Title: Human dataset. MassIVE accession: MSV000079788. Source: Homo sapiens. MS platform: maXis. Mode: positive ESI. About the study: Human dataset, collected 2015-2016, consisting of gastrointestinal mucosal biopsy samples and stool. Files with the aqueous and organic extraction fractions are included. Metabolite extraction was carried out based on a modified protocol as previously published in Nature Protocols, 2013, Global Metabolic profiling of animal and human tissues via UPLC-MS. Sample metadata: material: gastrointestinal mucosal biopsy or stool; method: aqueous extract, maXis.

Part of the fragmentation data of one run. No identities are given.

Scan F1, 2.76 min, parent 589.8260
102.0537 39; 106.0507 19; 110.0696 28
129.1020 100; 141.1032 20; 143.0798 38
151.0857 21; 169.0968 20; 187.0682 21
198.1221 19; 212.1383 19; 216.1333 22
217.0808 37; 230.1121 24; 240.1335 37
309.2013 20; 357.2274 19; 368.1875 25

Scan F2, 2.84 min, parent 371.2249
103.0530 20; 120.0788 19; 122.0758 14
128.1081 18; 129.1012 100; 156.0905 16
173.1303 41; 175.1137 19; 176.1132 14
186.1238 21; 197.1281 19; 201.1223 19
214.1271 18; 217.0808 20; 229.1537 27
230.1544 18; 264.0894 14; 266.1554 13

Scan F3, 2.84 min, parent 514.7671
110.0676 42; 112.0357 23; 120.0808 25
129.1012 100; 136.0774 19; 140.0699 21
152.0521 26; 156.0774 44; 159.0778 26
172.1056 21; 195.1105 23; 219.0879 30
242.1858 26; 244.0883 24; 258.1487 22
284.1297 25; 320.1459 24; 436.2002 22

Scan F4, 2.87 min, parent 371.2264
107.0863 15; 110.0702 30; 120.0789 22
129.1011 73; 130.1081 15; 133.0859 28
169.1327 15; 173.1276 100; 173.2078 17
177.1058 37; 178.0946 16; 183.1124 20
186.1234 22; 200.1116 16; 229.1531 67
229.9203 19; 280.9818 15; 297.9906 19

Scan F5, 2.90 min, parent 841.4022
110.0675 15; 146.0627 14; 202.0855 20
219.1163 26; 221.0527 14; 249.1097 14
277.1192 15; 368.1456 19; 407.1961 14
456.7207 13; 549.1119 14; 556.9558 14
565.2911 17; 588.5211 14; 741.3223 16
792.4407 14; 797.3662 14; 841.4030 100

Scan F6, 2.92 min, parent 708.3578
110.0708 100; 126.0536 17; 129.1018 51
155.0807 29; 156.0770 25; 167.0918 22
195.0866 40; 195.1123 17; 235.1193 15
240.1339 16; 252.1336 19; 258.1094 18
313.1872 16; 321.1622 21; 446.2083 16
480.2355 15; 528.7625 19; 544.2667 22

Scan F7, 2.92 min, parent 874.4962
110.0697 57; 156.0754 17; 167.0972 16
174.0591 16; 225.1213 12; 243.1344 14
275.1736 17; 357.2137 13; 361.2024 9
369.6924 14; 376.2203 19; 383.1941 13
499.2874 13; 544.2587 10; 641.3167 10
831.4927 27; 832.4977 18; 874.4938 100

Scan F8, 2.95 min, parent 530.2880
110.0713 59; 122.0689 31; 129.1017 52
143.1169 17; 150.0642 13; 156.0760 100
167.0910 35; 178.0611 29; 186.0864 14
195.0867 79; 209.1002 19; 216.0961 29
227.1140 52; 252.1056 16; 287.1335 21
311.1742 14; 326.1771 15; 345.1657 16

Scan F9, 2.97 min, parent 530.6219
102.0561 24; 110.0713 100; 122.0673 37
129.1024 84; 136.0752 28; 156.0764 99
167.0919 57; 169.1017 27; 178.0601 47
186.0863 27; 186.1224 30; 187.0737 28
195.0858 91; 209.0991 41; 216.0959 47
227.1146 51; 287.1329 26; 288.1329 34

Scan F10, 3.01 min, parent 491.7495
110.0707 62; 129.1016 73; 141.0660 50
156.0776 63; 170.0568 29; 181.1032 27
187.0717 100; 203.1022 28; 209.0865 29
212.1043 48; 213.0854 39; 216.0965 41
217.0809 30; 217.1325 44; 227.1110 72
287.1335 45; 288.1309 29; 326.1771 31

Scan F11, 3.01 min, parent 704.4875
104.0530 20; 110.0710 100; 127.0866 15
146.0638 14; 155.0818 21; 156.0768 24
167.0898 15; 174.0578 14; 195.0876 32
235.1191 15; 252.1361 16; 275.1246 13
321.1641 15; 349.1593 13; 361.1970 11
544.2579 19; 545.2633 14; 641.3140 12

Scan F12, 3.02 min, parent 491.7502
110.0717 57; 129.1008 78; 136.0753 28
141.0668 35; 156.0753 98; 159.0767 39
185.1630 30; 186.0901 25; 187.0719 78
209.1034 26; 212.1052 39; 216.0975 44
227.1122 100; 258.1055 77; 259.1093 27
287.1346 68; 326.1769 48; 397.2233 35

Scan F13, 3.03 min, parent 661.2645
110.0719 51; 129.1032 24; 158.0440 64
195.0871 32; 203.0623 42; 205.0712 18
231.0606 59; 240.1305 18; 257.1357 23
273.0721 68; 274.1756 21; 299.1410 21
342.0959 19; 380.2317 21; 388.0976 100
473.1814 35; 501.1788 48; 502.1816 29

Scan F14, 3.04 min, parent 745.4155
110.0708 27; 127.0861 25; 146.0644 14
155.0808 17; 156.0749 11; 173.0953 10
175.1201 12; 195.0865 11; 253.1600 19
258.1382 11; 293.1378 15; 335.1597 10
360.1359 10; 366.1417 11; 622.2940 11
709.3348 11; 728.3789 11; 745.4160 100

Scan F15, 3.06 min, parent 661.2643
110.0700 77; 120.0817 34; 129.1015 51
158.0434 48; 159.0723 34; 172.1094 38
175.1164 40; 185.0874 29; 187.1432 31
195.1123 32; 231.0612 43; 240.1357 42
273.0708 100; 275.1304 34; 308.1564 50
325.1863 62; 349.1770 30; 388.0971 46

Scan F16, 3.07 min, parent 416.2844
102.0529 25; 110.0730 40; 119.0784 20
129.1015 100; 130.1045 24; 133.0846 35
136.0755 29; 158.0933 20; 175.1196 22
184.1105 22; 199.1102 22; 200.1421 22
201.1229 22; 213.0824 25; 239.1107 21
240.1369 40; 244.1453 22; 265.1661 21

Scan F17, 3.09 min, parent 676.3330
110.0708 100; 111.0738 14; 127.0868 23
129.1017 24; 146.0638 19; 155.0794 17
156.0757 31; 167.0920 15; 185.0914 23
195.0858 24; 203.1021 25; 213.0861 15
231.0965 16; 240.1346 14; 252.1319 22
313.1848 14; 321.1620 15; 361.1947 28

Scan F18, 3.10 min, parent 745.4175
110.0707 16; 129.1010 7; 147.0764 15
225.1230 6; 244.1327 5; 247.1296 8
248.1230 9; 249.1212 7; 253.1641 21
371.2373 6; 382.2068 6; 399.2357 7
453.2814 5; 599.3473 6; 617.3635 6
618.3672 5; 622.0177 6; 745.4177 100

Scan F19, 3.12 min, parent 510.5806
102.0557 23; 110.0705 85; 120.0793 29
129.1025 53; 136.0758 100; 173.0922 26
175.1183 72; 201.0868 42; 202.0879 21
209.1008 50; 266.1241 34; 304.1585 39
327.1618 23; 337.1930 48; 417.2457 23
436.2274 24; 488.2817 45; 490.2802 22

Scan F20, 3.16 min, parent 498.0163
110.0692 15; 120.0787 25; 129.1014 93
142.1207 20; 143.1192 16; 169.1326 15
171.1124 33; 173.1300 15; 175.1211 16
187.1429 100; 199.1059 16; 213.0836 13
215.1364 21; 230.1159 13; 240.1361 16
258.1104 16; 268.1831 12; 359.1877 19

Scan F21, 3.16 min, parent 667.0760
110.0714 41; 112.0904 11; 129.1025 63
148.0590 10; 150.0603 10; 173.1295 18
187.1446 33; 201.1236 26; 242.1837 15
244.0892 13; 258.1419 9; 345.1477 10
368.1210 11; 525.2620 10; 592.6412 14
614.3376 11; 622.0262 100; 623.0289 17

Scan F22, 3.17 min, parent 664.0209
110.0722 29; 129.1026 79; 130.1031 23
136.0607 59; 136.0755 31; 137.0768 25
141.1016 25; 171.1125 39; 183.1152 23
187.1442 77; 188.1465 29; 195.0853 26
253.0950 29; 368.1226 30; 388.1957 25
396.1461 23; 418.2059 25; 622.0285 100

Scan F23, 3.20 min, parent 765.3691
110.0713 100; 175.1167 47; 181.1056 26
209.1012 39; 266.1243 23; 294.1164 19
337.1584 20; 337.1959 47; 338.1961 17
365.1911 63; 408.2339 22; 436.2250 34
437.2320 18; 493.2530 19; 651.8062 27
652.3097 19; 745.3824 21; 765.3698 74

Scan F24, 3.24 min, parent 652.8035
110.0698 20; 129.1016 100; 130.0872 14
130.1054 12; 147.1126 15; 185.0903 11
209.0931 21; 213.0864 44; 215.1408 21
226.1159 28; 244.1283 24; 258.1454 15
276.1522 12; 344.1265 28; 373.1826 11
387.1681 11; 544.2048 28; 652.8077 22

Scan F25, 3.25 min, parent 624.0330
477.9868 5; 540.0048 11; 622.0291 100

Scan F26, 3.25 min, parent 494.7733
110.0708 16; 120.0782 13; 129.1019 32
169.0951 13; 173.1279 100; 174.1296 16
183.1100 16; 198.1285 11; 201.1226 14
216.0983 12; 240.1344 18; 241.1199 11
244.1637 11; 268.1311 16; 304.1588 12
382.1905 11; 460.2414 18; 485.2809 12

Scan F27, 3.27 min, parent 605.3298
110.0701 24; 129.1021 82; 155.1152 13
156.0763 100; 157.0824 9; 183.1481 41
200.1735 13; 209.1026 11; 216.0975 13
227.1127 65; 228.1121 10; 229.1552 12
258.1068 17; 287.1337 11; 326.1797 10
357.1759 12; 397.2157 13; 605.3267 32

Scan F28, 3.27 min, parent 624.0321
477.9879 5; 540.0038 13; 622.0286 100

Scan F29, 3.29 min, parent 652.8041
129.1019 100; 130.0855 15; 130.1050 12
147.1120 21; 209.0910 10; 213.0862 28
226.1174 56; 240.1326 12; 244.1272 32
258.1432 29; 276.1535 27; 332.1267 10
344.1260 26; 355.1596 13; 389.2369 19
415.1632 17; 544.2048 30; 652.8049 43

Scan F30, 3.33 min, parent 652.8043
129.1015 100; 130.0860 14; 130.1038 14
147.1128 20; 213.0857 46; 215.1369 12
226.1177 50; 227.0626 14; 227.1169 13
240.1347 22; 244.1267 21; 258.1449 22
276.1541 21; 332.1264 16; 344.1263 23
415.1642 18; 544.2023 24; 652.8049 30
